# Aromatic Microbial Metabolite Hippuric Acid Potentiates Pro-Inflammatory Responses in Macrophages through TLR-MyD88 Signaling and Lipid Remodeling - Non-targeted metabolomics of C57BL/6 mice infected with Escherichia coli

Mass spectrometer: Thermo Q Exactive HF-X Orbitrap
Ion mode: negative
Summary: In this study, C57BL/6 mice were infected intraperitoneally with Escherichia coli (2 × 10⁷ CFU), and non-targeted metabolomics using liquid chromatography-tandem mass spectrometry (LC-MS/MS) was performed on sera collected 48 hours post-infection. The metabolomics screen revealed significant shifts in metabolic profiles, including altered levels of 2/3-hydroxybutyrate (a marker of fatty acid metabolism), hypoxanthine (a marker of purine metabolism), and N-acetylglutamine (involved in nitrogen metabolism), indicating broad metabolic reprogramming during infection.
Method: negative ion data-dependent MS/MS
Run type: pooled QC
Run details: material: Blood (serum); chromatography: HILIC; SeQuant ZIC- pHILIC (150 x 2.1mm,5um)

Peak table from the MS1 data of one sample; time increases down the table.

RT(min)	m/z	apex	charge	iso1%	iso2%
3.03	376.226	4.5e5	-	-	-
3.05	87.045	4.4e6	-	-	-
3.05	160.893	7.2e5	-	-	-
3.06	184.071	6.1e6	-	-	-
3.06	157.123	5.1e6	-	-	-
3.06	143.108	5.0e6	-	-	-
3.06	117.929	4.8e6	-	-	-
3.06	101.061	4.8e6	-	-	-
3.06	417.120	8.2e5	1	25	-
3.06	215.104	5.1e5	-	-	-
3.08	283.083	5.9e6	1	13	-
3.08	138.020	4.6e6	-	-	-
3.09	383.008	4.0e5	-	-	-
3.11	143.108	4.5e6	-	-	-
3.11	134.895	3.8e6	-	-	-
3.11	190.051	1.2e6	1	12	-
3.13	171.139	2.2e6	-	-	-
3.15	117.929	5.2e6	-	-	-
3.15	157.123	5.1e6	-	-	-
3.16	179.035	5.8e6	1	9	-
3.18	130.051	2.4e6	-	-	-
3.18	107.050	8.7e5	-	-	-
3.18	170.997	3.9e5	-	-	-
3.19	168.999	3.8e6	-	-	-
3.19	194.906	3.5e6	-	-	-
3.19	150.989	7.0e5	-	-	-
3.19	195.906	5.3e5	-	-	-
3.19	169.999	4.4e5	-	-	-
3.19	268.925	4.2e5	-	-	-
3.21	219.176	5.1e6	-	-	-
3.21	166.018	2.9e6	-	-	-
3.21	147.066	4.4e5	-	-	-
3.23	117.929	5.3e6	-	-	-
3.23	88.040	4.7e5	-	-	-
3.25	222.077	1.8e6	1	17	-
3.26	84.009	1.8e6	-	-	-
3.29	118.918	7.0e5	-	-	-
3.29	75.010	6.0e5	-	-	-
3.29	345.003	3.8e5	-	-	-
3.31	184.071	4.7e6	-	-	-
3.31	87.045	3.7e6	-	-	-
3.31	318.029	1.6e6	-	-	-
3.31	227.068	6.4e5	-	-	-
3.31	344.025	3.8e5	-	-	-
3.32	117.929	5.1e6	-	-	-
3.32	215.073	6.1e5	-	-	-
3.33	201.058	3.5e6	-	-	-
3.33	129.092	2.5e6	-	-	-
3.33	326.993	5.0e5	-	-	-
3.35	320.956	1.7e6	1	11	-
3.35	221.030	4.7e5	-	-	-
3.36	265.943	1.2e6	-	-	-
3.36	288.930	5.6e5	-	-	-
3.38	168.014	4.0e5	-	-	-
3.39	115.076	4.5e6	-	-	-
3.39	295.831	4.6e5	-	-	-
3.43	200.061	2.1e6	1	8	29
3.43	205.895	4.5e5	-	-	-
3.44	103.345	6.1e5	-	-	-
3.44	272.884	4.6e5	-	-	-
3.46	165.056	5.7e5	-	-	-
3.48	103.048	5.8e5	-	-	-
3.48	96.977	4.6e5	-	-	-
3.51	103.043	4.6e5	-	-	-
3.51	182.964	4.2e5	-	-	-
3.52	137.940	4.8e5	-	-	-
3.56	156.895	7.4e5	-	-	-
3.56	585.361	4.6e5	-	-	-
3.61	161.914	1.7e6	-	-	-
3.61	226.830	1.6e6	-	-	-
3.62	71.014	1.4e6	-	-	-
3.62	261.044	1.2e6	-	-	-
3.62	161.894	5.5e5	-	-	-
3.62	818.557	4.2e5	-	-	-
3.62	174.056	4.1e5	-	-	-
3.63	126.905	3.2e6	-	-	-
3.63	115.021	7.6e5	-	-	-
3.67	248.080	3.9e5	-	-	-
3.68	214.946	8.6e5	-	-	-
3.70	188.045	4.2e6	-	-	-
3.70	189.046	1.1e6	-	-	-
3.70	88.597	7.9e5	-	-	-
3.70	196.028	6.7e5	-	-	-
3.73	221.012	1.7e6	-	-	-
3.73	179.056	1.7e6	-	-	-
3.73	160.061	1.3e6	-	-	-
3.73	115.021	7.0e5	-	-	-
3.74	71.014	2.0e6	-	-	-
3.74	108.423	6.6e5	-	-	-
3.75	181.051	6.5e6	-	-	-
3.75	116.080	4.7e5	-	-	-
3.75	604.326	3.9e5	-	-	-
3.78	213.015	6.0e5	-	-	-
3.80	163.040	5.0e5	-	-	-
3.80	196.025	5.0e5	-	-	-
3.82	89.020	2.9e6	-	-	-
3.82	89.040	1.8e6	-	-	-
3.82	147.066	5.3e5	-	-	-
3.85	130.051	1.3e6	-	-	-
3.85	89.040	8.0e5	-	-	-
3.85	137.940	4.6e5	-	-	-
3.85	283.082	4.1e5	-	-	-
3.86	135.045	5.2e5	-	-	-
3.86	317.779	3.8e5	-	-	-
3.87	87.045	4.0e6	-	-	-
3.89	101.061	4.9e6	-	-	-
3.89	221.012	1.5e6	-	-	-
3.89	421.197	9.7e5	2	41	-
3.89	217.052	7.3e5	-	-	-
3.90	197.032	1.2e6	-	-	-
3.90	167.035	6.0e5	-	-	-
3.92	89.031	1.8e6	-	-	-
3.92	158.893	4.6e5	-	-	-
3.92	292.837	4.0e5	-	-	-
3.93	239.044	5.7e5	-	-	-
3.96	138.020	4.8e6	-	-	-
3.96	101.061	4.1e6	1	7	-
3.96	91.029	3.1e6	-	-	-
3.96	89.031	1.6e6	-	-	-
3.97	117.929	5.4e6	-	-	-
3.97	194.906	3.8e6	-	-	-
3.97	119.035	3.6e6	-	-	-
3.97	220.179	8.1e5	-	-	-
3.98	316.779	1.1e6	-	-	-
4.00	216.854	6.0e6	-	-	-
4.00	294.831	2.8e6	-	-	-
4.00	89.017	1.5e6	-	-	-
4.00	217.854	1.3e6	-	-	-
4.00	214.859	7.7e5	-	-	-
4.01	149.045	1.3e6	-	-	-
4.01	134.047	5.2e5	-	-	-
4.03	89.031	1.2e6	-	-	-
4.04	89.039	4.2e5	-	-	-
4.07	115.076	4.9e6	-	-	-
4.07	143.108	4.9e6	-	-	-
4.07	101.061	4.8e6	-	-	-
4.07	73.030	2.9e6	-	-	-
4.07	93.001	1.6e6	-	-	-
4.07	295.831	8.5e5	-	-	-
4.10	143.108	4.7e6	-	-	-
4.11	101.061	4.9e6	-	-	-
4.11	87.045	3.8e6	-	-	-
4.11	111.045	4.2e5	-	-	-
4.12	112.052	2.3e6	-	-	-
4.12	335.008	9.2e5	-	-	-
4.15	272.883	6.1e5	-	-	-
4.17	138.020	4.5e6	-	-	-
4.17	160.062	2.3e6	-	-	-
4.18	269.067	3.8e5	-	-	-
4.19	281.249	5.8e6	1	17	2
4.19	112.052	4.5e6	-	-	-
4.21	280.236	7.2e5	-	-	-
4.22	117.929	5.2e6	-	-	-
4.22	194.906	4.4e6	-	-	-
4.22	89.040	3.8e5	-	-	-
4.24	134.895	2.6e6	-	-	-
4.24	152.002	6.1e5	-	-	-
4.26	87.009	4.3e6	-	-	-
4.28	101.061	4.5e6	-	-	-
4.28	89.032	7.2e5	-	-	-
4.29	194.906	4.3e6	-	-	-
4.29	116.035	4.0e6	1	5	-
4.29	249.008	4.7e5	-	-	-
4.32	101.061	4.9e6	-	-	-
4.32	138.020	4.6e6	-	-	-
4.32	87.045	3.8e6	-	-	-
4.32	84.009	1.6e6	-	-	-
4.35	71.014	9.4e5	-	-	-
4.35	215.961	4.7e5	-	-	-
4.35	818.558	4.2e5	1	48	-
4.36	157.123	5.4e6	-	-	-
4.36	143.108	5.0e6	-	-	-
4.36	115.076	4.8e6	-	-	-
4.36	116.035	4.2e6	-	-	-
4.36	73.029	2.4e6	1	4	-
4.36	89.031	6.5e5	-	-	-
4.38	138.020	4.9e6	-	-	-
4.38	112.986	3.4e6	-	-	-
4.38	89.017	1.0e6	-	-	-
4.38	89.269	8.6e5	-	-	-
4.38	88.780	8.3e5	-	-	-
4.39	91.022	6.5e6	-	-	-
4.39	89.018	1.1e6	-	-	-
4.41	194.906	4.2e6	-	-	-
4.41	107.923	2.0e6	-	-	-
4.41	189.058	1.8e6	-	-	-
4.41	71.014	1.1e6	-	-	-
4.41	233.084	7.1e5	-	-	-
4.41	190.965	4.2e5	-	-	-
4.42	87.045	4.4e6	1	5	-
4.42	116.035	3.8e6	1	4	-
4.43	134.895	3.3e6	-	-	-
4.43	89.018	9.8e5	-	-	-
4.46	114.934	2.5e6	-	-	-
4.48	117.929	6.2e6	-	-	-
4.48	87.045	5.0e6	1	5	5
4.48	121.029	4.4e6	-	-	-
4.50	379.051	5.5e5	-	-	-
4.50	335.917	5.0e5	-	-	-
4.52	194.906	3.6e6	-	-	-
